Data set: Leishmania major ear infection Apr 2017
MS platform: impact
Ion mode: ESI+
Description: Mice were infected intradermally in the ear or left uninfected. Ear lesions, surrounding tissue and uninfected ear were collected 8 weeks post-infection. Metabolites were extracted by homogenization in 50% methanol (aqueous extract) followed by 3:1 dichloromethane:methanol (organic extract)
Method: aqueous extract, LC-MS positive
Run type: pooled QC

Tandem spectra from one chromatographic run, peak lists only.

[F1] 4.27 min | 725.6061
81.078:2 86.103:10 87.108:3 104.111:2 107.091:1 125.006:6 184.078:27 185.084:4 233.175:1 685.440:17 686.436:4 709.583:1 725.605:100

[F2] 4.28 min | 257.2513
74.944:13 83.090:10 86.064:17 88.082:100 91.059:18 100.087:11 102.099:28 109.107:12 113.029:9 135.125:15 148.024:20 156.070:14 159.068:18 172.170:12 200.210:11 239.160:10 246.908:12

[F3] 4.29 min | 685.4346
79.062:6 81.075:5 86.104:14 93.075:8 95.093:13 107.088:11 119.090:5 121.107:12 123.122:9 135.124:5 149.138:5 163.158:7 175.150:5 184.076:12 240.988:7 384.159:6 440.204:6 685.440:100

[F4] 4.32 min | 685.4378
81.076:7 83.094:5 86.102:5 93.079:7 95.093:14 105.074:6 107.089:9 109.107:14 119.090:7 121.107:7 123.123:9 125.004:8 147.122:6 149.139:5 161.126:4 184.077:18 252.001:4 685.438:100

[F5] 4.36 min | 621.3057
79.061:41 81.077:54 91.060:63 95.094:55 98.991:100 105.076:48 107.091:23 109.035:25 117.077:34 119.090:39 121.106:30 131.091:33 133.107:34 155.015:40 269.230:21 361.275:94 362.280:33 619.291:35

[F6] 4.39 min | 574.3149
79.062:28 81.077:37 88.047:100 89.052:12 91.060:23 93.078:12 95.093:21 98.991:89 105.077:33 107.090:13 119.091:39 131.089:12 133.105:11 145.105:16 147.124:15 173.025:13 389.308:42 390.308:14

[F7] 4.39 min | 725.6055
84.088:6 86.104:40 87.106:4 90.060:4 104.114:5 125.005:32 184.078:100 185.075:9 186.080:6 685.437:83 686.437:28 687.435:4 709.633:4 723.592:24 725.606:83

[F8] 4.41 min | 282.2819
79.060:25 81.078:56 83.056:21 83.092:100 86.069:18 86.104:18 88.082:48 93.076:40 95.091:43 97.070:27 102.099:26 105.076:16 107.091:17 135.122:27 154.950:28 172.961:24 265.253:24 282.282:69

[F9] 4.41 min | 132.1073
79.924:9 86.105:34 88.010:4 89.010:22 97.016:28 98.016:13 106.002:15 106.021:100 107.019:26 115.967:22 116.973:15 117.961:11 118.972:11 119.970:11 132.104:15

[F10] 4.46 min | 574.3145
79.062:39 81.078:36 88.046:89 91.061:41 93.076:25 95.091:27 98.991:100 105.051:10 105.076:24 107.095:12 109.107:10 117.001:9 117.076:9 119.090:17 121.105:10 133.105:9 173.026:9 389.307:27

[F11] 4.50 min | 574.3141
79.061:23 81.077:32 88.046:96 91.061:39 93.077:21 95.092:23 98.990:100 105.075:31 107.092:9 109.107:14 117.078:9 119.092:22 121.105:9 131.088:8 155.016:11 173.028:11 184.076:10 389.305:26

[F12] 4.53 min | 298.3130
132.075:7 150.006:8 152.149:5 172.928:6 184.896:6 189.165:8 208.933:9 215.046:7 228.811:9 237.734:9 239.155:5 256.268:16 257.245:6 257.270:6 283.048:6 291.859:6 296.347:12 298.313:100

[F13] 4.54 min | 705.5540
86.103:18 125.005:22 184.078:100 185.081:6

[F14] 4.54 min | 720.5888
86.104:23 125.006:20 184.077:100

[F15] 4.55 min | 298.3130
87.088:7 95.094:10 119.069:8 119.089:7 133.106:5 151.086:11 155.152:7 158.939:6 159.121:9 183.121:5 186.194:8 224.006:7 227.985:5 243.254:8 256.269:40 267.005:7 290.012:6 298.313:100

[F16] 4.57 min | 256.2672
83.092:5 88.081:18 89.086:6 100.080:9 102.099:9 139.990:7 141.937:4 158.857:5 159.106:9 172.177:6 215.230:12 224.064:7 239.162:6 256.267:100

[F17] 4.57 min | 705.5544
86.104:22 125.006:22 184.078:100 185.081:6

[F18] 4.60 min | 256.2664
77.014:10 81.068:14 88.083:9 95.061:11 132.966:8 169.098:9 186.090:8 222.078:5 238.254:9 239.136:7 239.155:6 240.159:10 256.265:100

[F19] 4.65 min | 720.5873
86.104:23 125.005:20 184.077:100 185.080:6

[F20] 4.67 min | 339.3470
83.091:57 84.048:35 86.070:43 93.073:44 95.091:100 97.073:42 97.107:52 100.120:43 105.077:53 107.093:52 114.095:36 135.123:37 153.071:50 181.162:39 247.014:36 296.153:59 321.317:75 339.345:75

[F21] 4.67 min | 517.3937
81.077:17 88.047:39 179.007:21 182.999:19 194.999:56 197.015:99 198.016:24 198.995:90 210.993:35 213.010:100 214.010:29 214.991:74 217.006:28 229.006:75 231.019:28 233.000:53 247.013:66 309.142:17

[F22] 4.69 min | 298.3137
95.094:6 99.051:6 119.059:9 121.071:8 135.123:5 143.006:5 153.958:9 164.070:5 202.931:4 256.267:13 280.293:6 298.313:100

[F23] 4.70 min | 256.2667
88.080:24 105.067:12 130.120:12 154.059:15 161.111:10 168.957:8 172.179:12 211.130:12 214.080:9 225.934:6 227.022:12 239.123:8 239.164:36 256.267:100

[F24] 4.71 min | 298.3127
84.087:15 95.084:9 117.985:8 190.946:6 237.269:7 256.269:6 296.188:8 298.311:100

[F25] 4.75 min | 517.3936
164.990:25 179.008:32 194.999:44 197.014:100 198.016:25 198.995:69 213.009:97 214.012:26 214.990:28 229.005:89 230.007:22 231.018:30 232.998:58 247.016:57 249.066:38 305.133:26 361.194:41 517.392:28

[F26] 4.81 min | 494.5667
85.108:4 98.992:3 99.127:3 103.040:2 105.038:2 110.074:3 125.002:4 131.917:2 143.015:2 155.015:2 184.074:4 249.070:2 250.075:3 251.076:3 306.135:5 361.197:3 446.776:2 494.568:100

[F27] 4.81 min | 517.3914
98.990:30 179.006:38 180.984:28 182.998:23 195.000:37 197.015:100 198.994:53 210.997:25 213.009:77 214.989:69 229.003:71 231.019:33 232.999:38 247.013:70 249.072:38 305.130:27 361.194:48 517.390:38

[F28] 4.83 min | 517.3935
179.004:23 195.001:39 196.982:24 197.014:93 198.994:58 210.993:22 213.011:83 214.014:24 214.991:47 217.004:35 229.003:100 231.018:21 232.999:46 247.016:57 249.071:24 305.134:20 361.194:26 517.394:18

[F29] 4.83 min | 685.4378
86.103:36 87.051:7 105.081:7 109.108:7 125.006:26 184.077:94 240.988:19 242.999:9 250.255:7 252.052:12 254.994:6 256.983:14 328.099:7 383.141:8 439.206:9 495.273:9 496.274:12 685.439:100

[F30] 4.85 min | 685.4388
86.103:51 93.079:7 109.107:8 119.093:10 125.004:45 149.138:8 184.077:100 224.989:7 240.987:13 243.005:7 255.001:20 256.981:12 327.060:8 329.096:8 384.148:10 440.213:9 683.452:11 685.437:74

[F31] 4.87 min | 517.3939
81.077:18 179.004:24 183.001:23 195.001:34 197.014:91 198.014:30 198.994:55 200.992:18 213.011:82 214.010:26 214.991:62 217.005:33 229.004:100 230.006:17 231.021:37 233.000:66 247.017:62 248.017:18

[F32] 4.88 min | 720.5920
86.104:25 125.005:17 184.077:100 185.081:6

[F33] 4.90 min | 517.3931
179.006:28 180.987:25 184.078:20 195.002:38 196.974:15 197.016:100 198.994:45 210.993:23 213.011:96 214.989:67 217.005:20 229.005:100 230.998:19 231.021:37 233.000:40 247.015:76 248.013:16 517.390:43

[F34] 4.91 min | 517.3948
179.004:28 182.999:15 195.001:34 197.015:100 198.014:14 198.994:35 213.009:75 214.011:18 214.990:56 215.993:24 217.005:28 229.005:78 230.998:23 231.019:48 233.001:51 247.014:66 249.011:14 517.401:16

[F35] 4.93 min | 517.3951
179.005:15 180.986:22 183.000:17 194.999:19 196.983:15 197.017:100 198.015:13 198.995:44 213.009:68 214.007:18 214.990:35 217.007:25 229.005:89 230.003:14 231.021:13 232.999:31 247.014:57 517.387:27

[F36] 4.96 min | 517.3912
125.005:14 179.004:26 183.003:13 194.999:28 196.000:12 197.017:100 198.016:18 198.994:60 210.997:12 213.010:82 214.988:59 217.004:37 229.002:67 231.019:26 232.020:14 233.002:45 247.016:71 517.392:28

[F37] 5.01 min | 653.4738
81.077:18 84.096:6 95.076:6 95.091:21 109.109:8 148.131:6 155.074:12 171.112:6 231.028:7 264.278:15 265.282:9 282.285:12 317.172:6 317.209:28 318.215:6 631.839:6 632.621:11 653.479:100

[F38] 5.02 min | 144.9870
80.948:4 121.972:100 123.971:34 131.966:10

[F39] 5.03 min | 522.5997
81.077:10 88.046:22 98.991:18 104.113:7 109.104:8 184.079:12 197.017:9 198.017:13 199.007:9 200.996:15 215.005:15 231.003:18 234.997:8 249.014:8 251.010:10 339.290:10 519.260:8 522.599:100

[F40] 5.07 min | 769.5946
81.077:9 83.093:10 86.103:34 97.108:5 109.106:9 125.006:14 184.078:100 767.582:6 769.596:35

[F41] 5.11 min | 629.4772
79.061:8 81.078:8 82.073:7 91.063:13 95.092:13 223.061:9 225.043:19 226.047:12 264.269:16 285.013:8 291.197:11 317.213:14 319.230:10 339.289:10 355.077:9 356.075:8 627.452:9 629.475:100

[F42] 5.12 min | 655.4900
81.078:11 83.091:7 93.074:9 95.091:12 147.124:7 165.177:6 197.017:7 233.002:11 277.218:6 293.216:8 319.225:15 339.295:7 634.640:10 635.666:8 653.469:11 653.559:8 653.663:7 655.487:100

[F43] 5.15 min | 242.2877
76.032:10 77.014:17 92.954:11 109.107:13 111.042:13 112.042:12 113.022:58 119.036:14 129.027:12 129.051:100 130.051:10 131.034:11 132.038:12 133.027:12 145.047:40 147.028:13 147.045:20 242.289:88

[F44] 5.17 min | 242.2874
77.012:13 79.022:11 95.013:17 97.016:11 107.066:10 111.040:18 113.023:65 115.010:10 127.039:17 129.054:100 144.058:11 147.034:11 147.047:12 148.086:16 149.048:13 223.169:11 228.895:11 242.287:49

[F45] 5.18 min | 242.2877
76.032:10 77.016:10 78.011:10 95.094:10 111.037:24 112.057:12 113.022:55 121.021:12 121.109:10 129.053:100 131.030:10 133.033:12 145.049:17 147.045:15 168.065:14 201.209:10 225.143:17 242.286:70

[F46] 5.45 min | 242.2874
91.986:8 95.013:11 95.055:9 113.023:58 114.028:11 127.036:22 129.052:100 130.043:11 131.032:30 133.030:9 145.048:31 147.044:13 147.110:9 151.122:10 165.084:8 207.137:8 225.151:18 242.286:90

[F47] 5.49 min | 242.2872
78.016:9 79.007:6 85.106:10 107.055:6 111.043:9 113.004:5 113.024:16 114.023:9 119.146:7 129.053:39 130.058:7 131.033:18 133.028:7 145.048:16 147.043:13 160.088:7 225.150:13 242.287:100

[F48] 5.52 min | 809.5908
81.078:7 83.092:10 85.070:4 86.104:24 87.049:5 93.077:7 95.093:12 109.107:5 125.005:16 151.117:4 184.077:100 264.269:9 317.209:8 555.406:5 809.590:37

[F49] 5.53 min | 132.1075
77.048:15 86.105:58 88.012:48 97.016:78 98.014:58 106.022:100 107.019:36 115.971:25 116.978:20 117.967:26 126.973:11

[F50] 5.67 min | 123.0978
80.056:15 82.059:9 83.068:100 96.047:21 107.079:40 123.096:35

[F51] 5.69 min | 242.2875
77.010:6 85.045:6 85.107:5 95.018:13 96.017:7 111.044:6 113.003:5 113.023:19 116.057:6 120.036:6 129.053:75 145.048:21 147.042:17 148.040:6 200.144:8 208.136:6 223.163:7 242.287:100

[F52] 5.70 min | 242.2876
77.014:10 79.005:10 85.107:10 94.036:11 98.030:8 111.043:35 113.023:68 127.044:7 128.997:10 129.053:93 130.053:13 133.029:24 145.047:23 147.025:11 158.062:9 223.168:9 224.168:8 242.288:100

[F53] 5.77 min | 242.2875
82.067:8 95.011:17 108.085:6 111.045:15 113.023:23 114.017:5 119.059:10 123.115:7 129.053:57 130.055:7 133.019:7 145.050:20 147.040:7 165.100:5 203.123:7 217.111:6 223.165:8 242.287:100

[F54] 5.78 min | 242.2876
85.110:5 95.011:7 102.023:7 113.006:7 113.028:11 114.026:5 127.036:6 129.054:100 131.036:9 141.049:9 144.997:8 145.056:5 147.049:9 163.067:6 167.069:7 175.041:7 187.092:10 242.288:74

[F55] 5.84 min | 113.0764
76.942:10 77.948:5 81.051:10 84.066:9 89.011:10 94.951:10 98.013:81 99.014:22 99.033:8 103.953:9 107.019:100 108.018:34

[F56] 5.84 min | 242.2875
93.075:5 95.013:10 96.035:6 113.024:20 114.098:8 125.068:6 127.035:5 129.055:47 131.027:8 135.044:7 145.049:7 147.039:5 148.064:7 150.035:5 169.080:6 224.117:7 227.143:6 242.288:100

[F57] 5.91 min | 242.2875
95.018:7 105.051:9 111.042:6 113.023:65 115.010:9 115.030:7 116.019:9 118.047:10 120.066:7 129.052:67 130.058:9 145.033:7 145.049:25 147.043:6 214.114:9 223.163:7 227.136:6 242.290:100

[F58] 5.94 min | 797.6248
81.077:12 83.092:18 86.103:21 94.080:8 95.091:22 109.105:27 110.113:9 119.091:8 121.109:18 184.076:60 247.245:10 467.374:9 494.394:15 515.369:13 604.381:8 794.610:13 795.620:26 797.627:100

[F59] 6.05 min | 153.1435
96.088:12 108.062:2 109.081:4 111.072:4 111.097:10 124.090:5 125.116:4 151.177:6 153.144:100

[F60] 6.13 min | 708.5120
86.103:11 125.005:37 184.078:100 213.009:12 247.013:10 251.050:15 307.117:13 327.082:35 383.145:30 384.147:18 439.203:31 440.209:14 495.265:46 496.266:16 551.331:24 607.392:29 663.456:20 664.456:12

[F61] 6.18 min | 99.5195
75.943:7 79.004:11 88.013:39 92.953:9 94.950:8 95.013:7 97.016:100 98.019:19

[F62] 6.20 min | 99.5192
74.944:10 85.001:6 88.011:21 89.009:4 92.947:7 97.018:100

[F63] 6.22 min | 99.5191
74.946:14 76.938:5 88.012:29 92.954:14 97.017:100 98.014:22

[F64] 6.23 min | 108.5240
75.006:36 80.056:7 84.009:31 88.032:12 93.016:15 97.015:62 98.013:7 98.959:7 99.000:8 101.956:5 102.015:6 106.021:100 107.020:23

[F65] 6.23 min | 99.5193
74.945:6 77.003:5 84.008:6 85.947:5 88.011:27 89.012:9 92.958:11 97.017:100 98.017:8

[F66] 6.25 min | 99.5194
74.942:23 86.007:9 88.013:53 94.036:8 97.016:100 97.038:10 98.013:47

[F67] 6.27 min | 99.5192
74.947:7 76.941:8 79.005:5 79.026:6 87.013:9 88.012:20 88.122:5 89.008:5 92.957:13 94.949:5 97.017:100 97.091:4 98.015:42

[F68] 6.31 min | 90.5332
77.023:100 82.021:39 87.014:50 87.055:43 88.009:52 88.030:80

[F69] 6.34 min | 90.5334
74.948:65 87.913:42 88.009:45 88.028:81 89.005:100

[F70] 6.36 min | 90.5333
76.456:8 76.493:7 76.524:87 76.751:6 79.026:13 85.527:100 88.030:52

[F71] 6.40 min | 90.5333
74.983:49 76.007:24 78.088:10 79.023:88 87.013:100 88.012:38 88.033:21

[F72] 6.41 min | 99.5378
77.999:15 87.010:44 90.951:7 92.953:7 96.015:54 97.016:100 97.035:33 98.014:25

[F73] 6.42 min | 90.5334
79.024:20 87.100:21 88.027:100

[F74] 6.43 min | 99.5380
76.939:20 79.006:20 87.011:36 88.013:28 88.031:98 89.024:21 90.954:69 96.014:92 97.014:100 97.035:31 98.013:58
